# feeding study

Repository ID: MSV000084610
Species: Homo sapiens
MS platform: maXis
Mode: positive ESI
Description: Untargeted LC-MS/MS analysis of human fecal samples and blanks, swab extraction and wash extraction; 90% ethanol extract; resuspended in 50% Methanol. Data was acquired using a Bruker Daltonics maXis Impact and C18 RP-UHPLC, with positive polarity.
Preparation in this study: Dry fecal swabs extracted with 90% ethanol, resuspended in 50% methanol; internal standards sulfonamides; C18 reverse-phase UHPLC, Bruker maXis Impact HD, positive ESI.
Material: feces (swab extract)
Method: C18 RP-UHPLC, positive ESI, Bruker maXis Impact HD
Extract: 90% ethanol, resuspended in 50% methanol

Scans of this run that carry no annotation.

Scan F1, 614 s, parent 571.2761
high [> 30 %]: m/z 97.0652 / 123.0420 / 123.0810 / 137.0564 / 179.0680 / 179.1051 / 181.0845 / 195.1008 / 197.0780 / 209.0782 / 223.0960 / 237.1103 / 251.1237 / 253.1081 / 255.1189 / 267.1225 / 311.1459 / 325.1595 / 329.1567 / 569.2994
mid [5–30 %]: m/z 183.0624 / 295.1141

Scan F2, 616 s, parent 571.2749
high [> 30 %]: m/z 123.0420 / 137.0575 / 181.0837 / 195.1004 / 197.0789 / 209.0787 / 235.1311 / 237.1095 / 255.1226 / 295.1517 / 329.1590 / 569.2953
mid [5–30 %]: m/z 97.0644 / 123.0801 / 183.0643 / 253.1043 / 267.1205 / 295.1171 / 309.1663 / 311.1465 / 313.1635 / 325.1615

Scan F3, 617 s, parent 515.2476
high [> 30 %]: m/z 123.0417 / 123.0813 / 181.0849 / 195.1003 / 197.0793 / 209.0799 / 237.1091 / 255.1209 / 267.1221
mid [5–30 %]: m/z 97.0641 / 99.0449 / 109.1022 / 137.0566 / 179.0681 / 179.1055 / 183.0627 / 193.0835 / 223.0958 / 253.1065 / 269.1367 / 295.1525 / 513.2701

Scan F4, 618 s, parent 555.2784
high [> 30 %]: m/z 123.0409 / 123.0799 / 137.0574 / 177.0881 / 181.0848 / 183.0638 / 193.0835 / 195.0998 / 197.0793 / 209.0784 / 235.1307 / 237.1109 / 255.1206 / 267.1193 / 293.1375 / 295.1167 / 295.1526 / 309.1298 / 309.1679 / 311.1450 / 552.6346 / 553.2901

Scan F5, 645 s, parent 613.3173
high [> 30 %]: m/z 123.0420 / 123.0808 / 124.0858 / 137.0580 / 181.0827 / 195.0981 / 197.0776 / 209.0773 / 237.1099 / 255.1202 / 295.1523 / 297.1317 / 309.1681 / 311.1467 / 325.1657 / 329.1557 / 341.1572
mid [5–30 %]: m/z 137.0960 / 179.1043 / 309.1339 / 313.1646 / 369.1897

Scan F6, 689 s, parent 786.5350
high [> 30 %]: m/z 124.0869 / 495.2678 / 551.3299 / 607.3936 / 663.4548
mid [5–30 %]: m/z 123.0434 / 123.0797 / 125.0903 / 137.0576 / 195.0993 / 209.0798 / 255.1226 / 295.1554 / 311.1528 / 369.1909 / 387.2040 / 403.1959 / 439.2015 / 496.2681 / 552.3328 / 608.3942 / 664.4572

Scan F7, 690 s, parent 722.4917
high [> 30 %]: m/z 495.2671 / 551.3295 / 552.3329 / 607.3922 / 608.3928 / 663.4539
mid [5–30 %]: m/z 123.0432 / 137.0579 / 383.1440 / 439.2058 / 496.2704 / 553.3312 / 609.3974 / 664.4609 / 665.4609 / 685.4363 / 686.4396
low [≤ 5 %]: m/z 139.0753 / 181.0851 / 197.0780 / 255.1185 / 440.2104

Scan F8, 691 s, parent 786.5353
high [> 30 %]: m/z 124.0871 / 495.2653 / 551.3300 / 607.3929 / 663.4557
mid [5–30 %]: m/z 97.0650 / 123.0407 / 123.0813 / 125.0907 / 137.0581 / 181.0834 / 197.0784 / 209.0808 / 253.1061 / 496.2736 / 552.3348 / 608.3929 / 664.4548
low [≤ 5 %]: m/z 255.1208 / 439.2020 / 609.3959 / 665.4634

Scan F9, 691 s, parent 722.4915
high [> 30 %]: m/z 495.2676 / 496.2714 / 551.3302 / 552.3332 / 607.3910 / 608.3949 / 663.4543 / 664.4569 / 685.4372
mid [5–30 %]: m/z 123.0812 / 439.2042 / 440.2073 / 553.3354 / 609.3963 / 665.4636 / 686.4374
low [≤ 5 %]: m/z 123.0418 / 137.0569 / 197.0798 / 255.1231 / 329.1598 / 497.2758

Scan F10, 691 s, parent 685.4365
high [> 30 %]: m/z 685.4362
mid [5–30 %]: m/z 123.0423 / 123.0799 / 197.0792 / 255.1206 / 329.1586
low [≤ 5 %]: m/z 97.0658 / 124.0868 / 137.0569 / 139.0758 / 177.0906 / 181.0850 / 183.0616 / 195.0983 / 209.0787 / 267.1211 / 295.1524 / 367.1736 / 369.1900 / 383.2031 / 385.1821 / 683.5856

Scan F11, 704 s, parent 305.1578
high [> 30 %]: m/z 305.1570
mid [5–30 %]: m/z 123.0793 / 303.1408
low [≤ 5 %]: m/z 95.0850 / 97.0652 / 109.0645 / 113.0618 / 115.0774 / 119.0844 / 121.1017 / 137.1009 / 139.1093 / 145.1032 / 155.1088 / 169.0867 / 173.0971 / 208.1012 / 247.0934 / 249.1131

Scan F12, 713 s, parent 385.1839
high [> 30 %]: m/z 123.0416 / 123.0806 / 183.0629 / 255.1216
mid [5–30 %]: m/z 97.0648 / 109.0646 / 109.1018 / 121.0630 / 124.0858 / 125.0224 / 125.0960 / 139.0750 / 161.0983 / 164.0798 / 179.0690 / 179.1061 / 181.0832 / 195.0988 / 197.0784 / 237.1110 / 256.1197 / 295.1519

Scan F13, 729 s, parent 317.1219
high [> 30 %]: m/z 317.1204
mid [5–30 %]: m/z 105.0711 / 123.0826 / 219.0996 / 259.1307 / 261.1495
low [≤ 5 %]: m/z 184.0701

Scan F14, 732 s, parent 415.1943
high [> 30 %]: m/z 123.0427 / 209.0786 / 223.0939 / 255.1205
mid [5–30 %]: m/z 97.0634 / 123.0781 / 137.0559 / 139.0745 / 181.0851 / 183.0624 / 193.0839 / 195.1011 / 197.0771 / 207.0963 / 237.1106 / 265.1029 / 267.1216 / 281.1357 / 283.1145 / 329.1555 / 413.3201 / 415.1885

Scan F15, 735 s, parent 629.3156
high [> 30 %]: m/z 123.0416 / 137.0574 / 181.0852 / 193.0825 / 195.0968 / 197.0797 / 209.0796 / 237.1093 / 255.1198 / 267.1220 / 311.1469 / 313.1613 / 323.1439 / 325.1633 / 329.1584 / 341.1553
mid [5–30 %]: m/z 179.0678 / 221.1148 / 235.1324 / 239.1251 / 295.1536 / 311.1797

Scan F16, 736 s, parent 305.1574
high [> 30 %]: m/z 305.1583
mid [5–30 %]: m/z 303.1410
low [≤ 5 %]: m/z 95.0840 / 99.0471 / 111.0443 / 219.1414 / 247.0940 / 249.1147

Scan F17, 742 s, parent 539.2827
high [> 30 %]: m/z 123.0422 / 137.0572 / 179.0683 / 181.0847 / 193.0834 / 195.1008 / 209.0792 / 223.0953 / 235.1326 / 237.1107 / 251.1274 / 281.1345 / 282.2796 / 293.1364 / 295.1523 / 537.2983 / 539.2820
mid [5–30 %]: m/z 177.0886 / 277.1422 / 279.1161 / 295.1173 / 537.2681

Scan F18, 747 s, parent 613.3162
high [> 30 %]: m/z 123.0415 / 137.0581 / 181.0835 / 183.0639 / 193.0843 / 195.1001 / 197.0798 / 209.0791 / 237.1111 / 251.1267 / 253.1051 / 255.1224 / 295.1513 / 307.1519 / 309.1314 / 309.1708 / 311.1471 / 313.1623 / 329.1571 / 341.1574 / 351.1758
mid [5–30 %]: m/z 613.3197

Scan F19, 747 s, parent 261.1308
high [> 30 %]: m/z 261.1305
mid [5–30 %]: m/z 259.1155
low [≤ 5 %]: m/z 149.0994

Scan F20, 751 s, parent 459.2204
high [> 30 %]: m/z 123.0419 / 137.0570 / 181.0841 / 183.0644 / 197.0790 / 255.1182 / 269.1359
mid [5–30 %]: m/z 179.0675 / 179.1046 / 193.0813 / 195.1003 / 209.0791 / 211.0963 / 223.0950 / 235.1317 / 237.1122 / 251.1266 / 253.1374 / 311.1479 / 325.1614 / 457.2434 / 457.3269

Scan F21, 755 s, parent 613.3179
high [> 30 %]: m/z 123.0414 / 137.0573 / 181.0834 / 183.0625 / 193.0850 / 195.0999 / 197.0800 / 209.0797 / 223.0947 / 237.1115 / 255.1206 / 295.1525 / 309.1668 / 311.1473 / 313.1618 / 329.1584 / 341.1562
mid [5–30 %]: m/z 163.0724 / 211.0928 / 253.1030 / 267.1176 / 323.1470

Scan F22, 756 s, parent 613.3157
high [> 30 %]: m/z 123.0416 / 137.0568 / 181.0832 / 193.0849 / 195.0988 / 197.0782 / 209.0785 / 223.0949 / 235.1300 / 237.1101 / 253.1027 / 255.1209 / 295.1170 / 295.1522 / 311.1479 / 313.1621 / 323.1476 / 325.1624 / 329.1576 / 341.1566 / 611.3030 / 613.3178

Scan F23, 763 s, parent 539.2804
high [> 30 %]: m/z 123.0424 / 181.0842 / 195.0992 / 197.0790 / 209.0787 / 223.0932 / 235.1297 / 237.1124 / 295.1497 / 537.2592 / 539.2862
mid [5–30 %]: m/z 165.0510 / 193.0833 / 221.1161 / 253.1039 / 255.1187 / 267.1212 / 293.1364 / 307.1538 / 309.1312 / 309.1672 / 537.3044

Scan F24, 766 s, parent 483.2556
high [> 30 %]: m/z 123.0414 / 137.0579 / 181.0835 / 193.0831 / 195.1014 / 209.0789 / 223.0950 / 235.1315 / 237.1107 / 251.1279 / 253.1052 / 255.1208 / 277.1402 / 295.1517 / 481.2409 / 483.2571
mid [5–30 %]: m/z 121.0631 / 163.0754 / 179.0706 / 197.0789 / 221.1151 / 281.1371

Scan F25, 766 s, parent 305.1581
high [> 30 %]: m/z 305.1573
mid [5–30 %]: m/z 303.1448
low [≤ 5 %]: m/z 123.0416 / 123.0832 / 170.0550 / 217.1141 / 247.0964 / 249.1131

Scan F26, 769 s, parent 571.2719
high [> 30 %]: m/z 123.0419 / 137.0571 / 181.0833 / 193.0830 / 195.1002 / 197.0790 / 209.0780 / 211.0916 / 223.0942 / 237.1112 / 251.1248 / 255.1221 / 267.1222 / 311.1453 / 313.1613 / 329.1564
mid [5–30 %]: m/z 253.1053 / 295.1520 / 323.1468 / 325.1618 / 341.1580 / 569.2864

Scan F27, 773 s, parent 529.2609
high [> 30 %]: m/z 121.0624 / 123.0412 / 137.0570 / 165.0522 / 179.0687 / 181.0840 / 193.0841 / 195.0987 / 197.0790 / 209.0794 / 223.0951 / 237.1106 / 255.1209 / 267.1196 / 271.1170 / 283.1145 / 529.2673
mid [5–30 %]: m/z 138.0632 / 211.0923 / 251.1263 / 269.1355 / 527.2806

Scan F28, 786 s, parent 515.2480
high [> 30 %]: m/z 123.0422 / 137.0566 / 181.0834 / 195.0997 / 197.0786 / 209.0785 / 211.0950 / 237.1100 / 251.1252 / 255.1197 / 267.1183 / 311.1477 / 325.1639 / 513.2652
mid [5–30 %]: m/z 179.1057 / 183.0631 / 193.0829 / 223.0947 / 235.1282 / 253.1058 / 253.1399 / 269.1364

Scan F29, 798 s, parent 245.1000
high [> 30 %]: m/z 124.0874 / 139.0064 / 157.0170
mid [5–30 %]: m/z 97.9903 / 98.9741 / 107.0608 / 109.0620 / 115.0749 / 123.0815 / 125.0885 / 131.9736 / 138.9827 / 146.9035 / 148.0878 / 154.9791 / 165.1177 / 172.9885 / 175.0264 / 193.0373 / 208.8884 / 215.9003 / 245.1002

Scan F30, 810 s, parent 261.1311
high [> 30 %]: m/z 172.9889 / 261.1298
mid [5–30 %]: m/z 109.0653 / 114.9862 / 118.9435 / 123.0807 / 139.0066 / 141.9550 / 145.0992 / 147.0792 / 154.9775 / 161.0425 / 168.9251 / 169.0859 / 186.9684 / 191.0003 / 196.9237 / 259.1175

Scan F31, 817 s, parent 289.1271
high [> 30 %]: m/z 289.1267
mid [5–30 %]: m/z 97.0643 / 109.0645 / 115.9559 / 123.0792 / 151.1139 / 157.0166 / 172.9919 / 186.9668 / 187.0252 / 191.0006 / 287.1151
low [≤ 5 %]: m/z 113.0582 / 133.1008 / 151.0760 / 163.1147 / 181.0768 / 190.9577
